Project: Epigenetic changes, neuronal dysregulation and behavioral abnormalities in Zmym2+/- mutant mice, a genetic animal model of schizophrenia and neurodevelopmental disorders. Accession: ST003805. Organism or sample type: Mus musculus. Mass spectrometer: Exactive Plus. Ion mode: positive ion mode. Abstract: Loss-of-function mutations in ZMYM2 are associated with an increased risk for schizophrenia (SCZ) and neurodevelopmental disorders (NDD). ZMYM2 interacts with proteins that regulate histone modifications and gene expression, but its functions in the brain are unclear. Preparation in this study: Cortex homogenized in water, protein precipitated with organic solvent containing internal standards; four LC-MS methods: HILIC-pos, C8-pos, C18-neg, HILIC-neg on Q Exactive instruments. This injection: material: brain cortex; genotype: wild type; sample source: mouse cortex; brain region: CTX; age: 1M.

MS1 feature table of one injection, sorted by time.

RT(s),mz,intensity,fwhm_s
467,474.453,9.5e4,5
467,433.366,8.9e4,9
468,428.410,1.5e5,8
468,397.368,2.6e5,5
468,412.389,9.9e4,6
469,368.389,1.4e5,4
469,792.903,8.1e4,2
469,507.404,1.2e5,8
470,675.544,2.4e5,3
470,654.380,1.0e5,36
470,236.084,8.6e4,40
470,361.328,8.4e4,41
470,451.149,7.6e4,39
472,444.421,1.7e5,5
472,302.938,9.5e4,46
473,697.487,1.4e5,4
474,522.598,3.8e5,5
475,500.468,1.1e5,15
476,481.366,1.1e5,3
476,474.453,9.6e4,4
477,460.437,3.2e5,3
477,443.410,2.3e5,3
477,780.530,1.1e5,3
477,678.476,9.0e4,3
477,385.235,2.4e5,42
477,950.463,1.4e5,4
477,1005.947,1.1e5,4
477,726.506,7.6e4,5
478,704.524,5.9e5,8
478,454.156,1.2e5,4
478,443.305,8.5e4,35
478,941.476,6.6e5,4
478,936.522,5.4e5,4
478,928.008,3.7e5,3
478,963.458,2.8e5,4
478,938.469,2.1e5,4
478,292.103,1.3e5,4
478,939.004,1.3e5,4
478,971.441,9.5e4,4
478,1002.940,8.9e4,5
